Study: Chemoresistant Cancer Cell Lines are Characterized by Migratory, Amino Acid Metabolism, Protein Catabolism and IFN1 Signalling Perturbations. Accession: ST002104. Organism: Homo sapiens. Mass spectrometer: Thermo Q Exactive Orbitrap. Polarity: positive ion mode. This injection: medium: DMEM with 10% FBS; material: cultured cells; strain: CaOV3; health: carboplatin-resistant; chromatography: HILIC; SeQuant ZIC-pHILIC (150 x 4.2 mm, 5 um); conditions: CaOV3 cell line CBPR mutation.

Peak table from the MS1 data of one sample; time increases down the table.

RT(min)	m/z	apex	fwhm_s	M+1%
14.39	132.057	4.5e6	4	-
14.39	282.005	3.4e6	12	-
14.39	980.875	2.2e6	12	-
14.39	1194.700	1.9e6	10	-
14.39	511.971	1.7e6	10	-
14.39	387.969	1.5e6	7	-
14.39	1126.858	1.5e6	13	-
14.39	1148.839	1.4e6	11	-
14.39	657.952	1.3e6	12	-
14.39	1112.716	1.2e6	11	-
14.39	365.988	1.1e6	11	-
14.39	489.988	8.5e5	9	-
14.40	706.947	2.7e6	12	-
14.40	920.769	2.5e6	14	-
14.40	896.892	1.9e6	13	-
14.40	644.946	1.5e6	16	-
14.40	703.499	1.5e6	17	-
14.40	874.910	1.4e6	11	-
14.40	1006.749	1.2e6	12	-
14.42	263.146	4.9e6	8	-
14.42	285.128	2.6e6	8	-
14.42	1110.715	2.5e6	12	-
14.42	235.922	1.9e6	15	-
14.42	790.929	1.7e6	15	-
14.42	812.910	1.5e6	14	-
14.42	728.928	1.4e6	13	-
14.42	1026.735	1.2e6	13	-
14.42	440.830	1.2e6	16	-
14.42	566.806	1.2e6	19	-
14.42	546.822	1.1e6	21	-
14.42	922.767	9.2e5	17	-
14.42	696.855	9.1e5	16	-
14.42	787.799	8.7e5	6	-
14.43	836.788	2.8e6	16	-
14.43	128.940	2.5e6	11	-
14.43	858.770	2.4e6	14	-
14.43	1088.733	2.2e6	10	-
14.43	628.806	2.2e6	15	-
14.43	838.787	1.4e6	16	-
14.43	498.964	1.3e6	14	-
14.43	954.848	1.2e6	11	-
14.43	650.787	1.1e6	14	-
14.43	944.752	9.4e5	10	-
14.43	860.773	9.2e5	16	-
14.45	460.841	3.7e6	20	-
14.45	752.807	3.4e6	15	-
14.45	560.964	3.2e6	16	-
14.45	334.866	2.6e6	30	-
14.45	586.840	2.2e6	22	-
14.45	712.788	1.2e6	17	-
14.45	1100.826	1.1e6	10	-
14.45	870.866	1.0e6	11	-
14.45	780.834	9.5e5	7	-
14.45	1016.846	9.4e5	13	-
14.46	584.842	5.2e6	26	-
14.46	606.824	4.8e6	19	-
14.46	690.806	4.8e6	14	-
14.46	596.941	3.4e6	18	-
14.46	502.858	3.3e6	26	-
14.46	1004.752	2.6e6	14	-
14.46	670.822	1.8e6	23	-
14.46	248.996	1.7e6	17	-
14.46	754.803	1.7e6	15	-
14.46	942.751	1.4e6	15	-
14.46	848.884	1.3e6	11	-
14.46	786.885	1.3e6	11	-
14.46	1168.674	1.2e6	17	-
14.46	880.751	9.9e5	9	-
14.48	774.788	3.1e6	14	-
14.48	544.827	2.5e6	14	-
14.48	504.805	2.4e6	15	-
14.48	482.823	2.0e6	14	-
14.48	680.924	2.0e6	12	-
14.48	608.822	1.6e6	17	-
14.48	692.804	1.5e6	14	-
14.48	462.839	1.4e6	26	-
14.48	980.725	1.4e6	15	-
14.48	702.904	1.2e6	13	-
14.48	358.245	1.2e6	12	-
14.48	776.789	1.2e6	16	-
14.48	1064.706	1.1e6	17	-
14.48	932.864	1.0e6	13	-
14.48	908.836	8.9e5	10	-
14.49	400.838	2.9e6	20	-
14.49	438.833	2.5e6	19	-
14.49	583.942	2.2e6	15	-
14.49	764.906	1.8e6	13	-
14.49	623.968	1.3e6	13	-
14.49	132.039	1.3e6	6	-
14.51	978.730	2.0e6	18	-
14.51	212.053	1.9e6	12	-
14.51	151.048	1.9e6	10	-
14.51	534.941	1.8e6	15	-
14.51	473.937	1.2e6	13	-
14.51	499.960	1.1e6	16	-
14.51	367.945	1.1e6	17	-
14.51	667.924	1.1e6	13	-
14.51	738.880	1.0e6	14	-
14.51	1084.689	1.0e6	16	-
14.53	438.860	5.5e6	30	6
14.53	376.859	5.3e6	28	-
14.53	383.116	2.5e6	14	-
14.53	1062.712	1.5e6	13	-
14.53	812.762	1.4e6	28	-
14.53	173.030	1.1e6	14	-
14.53	605.923	9.6e5	10	-
14.53	896.742	9.4e5	26	-
14.53	602.782	9.2e5	10	-
14.53	481.922	9.2e5	15	-
14.54	200.041	2.5e6	15	-
14.54	524.840	2.1e6	21	-
14.54	378.856	1.7e6	29	-
14.54	415.976	1.6e6	15	-
14.54	894.747	1.5e6	15	-
14.54	857.865	9.1e5	4	-
14.56	159.996	4.1e6	13	-
14.56	353.976	3.4e6	14	-
14.56	309.986	2.4e6	13	-
14.56	331.994	2.1e6	14	-
14.56	329.949	1.2e6	13	-
14.56	740.874	1.1e6	15	-
14.56	531.894	9.2e5	15	-
14.56	521.941	9.1e5	18	-
14.57	416.877	3.6e6	35	-
14.57	375.958	2.4e6	12	-
14.57	110.071	2.1e6	11	-
14.57	557.917	2.0e6	12	-
14.57	437.959	1.8e6	14	-
14.57	641.899	1.1e6	13	-
14.57	748.765	1.1e6	30	-
14.57	305.070	9.5e5	9	-
14.57	495.917	8.8e5	14	-
14.59	327.952	3.8e6	13	-
14.59	221.988	3.7e6	13	-
14.59	204.022	2.7e6	12	-
14.59	810.766	2.0e6	26	-
14.59	261.981	1.9e6	14	-
14.59	440.857	1.7e6	23	-
14.59	666.780	1.5e6	26	-
14.59	954.702	1.3e6	24	-
14.59	243.970	1.3e6	12	-
14.59	433.917	1.2e6	13	-
14.59	725.882	1.0e6	11	-
14.59	832.749	9.8e5	27	-
14.59	301.929	9.2e5	10	-
14.60	102.055	3.2e6	13	-
14.60	186.012	3.2e6	15	-
14.60	334.891	1.9e6	56	-
14.60	128.939	1.6e6	13	-
14.60	411.935	1.2e6	16	-
14.60	598.939	1.2e6	19	-
14.60	625.983	9.9e5	15	-
14.60	223.985	9.4e5	16	-
14.62	356.874	2.8e6	33	-
14.62	389.952	1.1e6	12	-
14.63	279.947	8.9e5	14	-
14.65	553.930	1.3e6	12	-
14.66	279.976	1.8e6	11	-
14.66	542.003	1.2e6	15	-
14.66	709.965	1.2e6	11	-
14.66	683.941	1.1e6	14	-
14.68	345.948	2.5e6	12	-
14.68	480.002	2.0e6	12	-
14.68	231.970	1.7e6	12	-
14.68	599.961	1.6e6	13	-
14.68	128.940	1.5e6	13	-
14.68	728.780	1.4e6	31	-
14.68	355.900	1.3e6	12	-
14.68	381.924	1.3e6	13	-
14.68	403.907	1.2e6	13	-
14.68	323.966	1.2e6	12	-
14.68	611.888	1.1e6	10	-
14.68	184.052	9.4e5	14	-
14.69	453.979	2.2e6	12	-
14.69	297.942	2.0e6	13	-
14.69	239.983	1.8e6	12	-
14.69	515.978	1.3e6	11	-
14.69	527.908	1.1e6	12	-
14.69	679.511	1.1e6	47	-
14.69	750.762	9.8e5	28	-
14.69	443.926	9.7e5	12	-
14.71	134.019	5.4e6	10	-
14.71	431.996	5.2e6	13	17
14.71	191.978	2.2e6	12	-
14.71	268.030	2.1e6	15	-
14.71	337.934	2.0e6	11	-
14.71	230.096	1.9e6	14	-
14.71	142.048	1.6e6	15	-
14.71	347.095	1.3e6	9	-
14.71	458.020	1.3e6	12	-
14.71	407.948	1.3e6	9	-
14.71	573.936	1.1e6	8	-
14.71	334.002	1.1e6	16	-
14.71	563.982	1.0e6	14	-
14.71	367.139	9.2e5	13	-
14.72	272.892	4.0e6	37	-
14.72	496.819	3.2e6	28	-
14.72	418.875	1.4e6	33	-
14.72	870.720	1.2e6	26	-
14.72	289.929	8.5e5	10	-
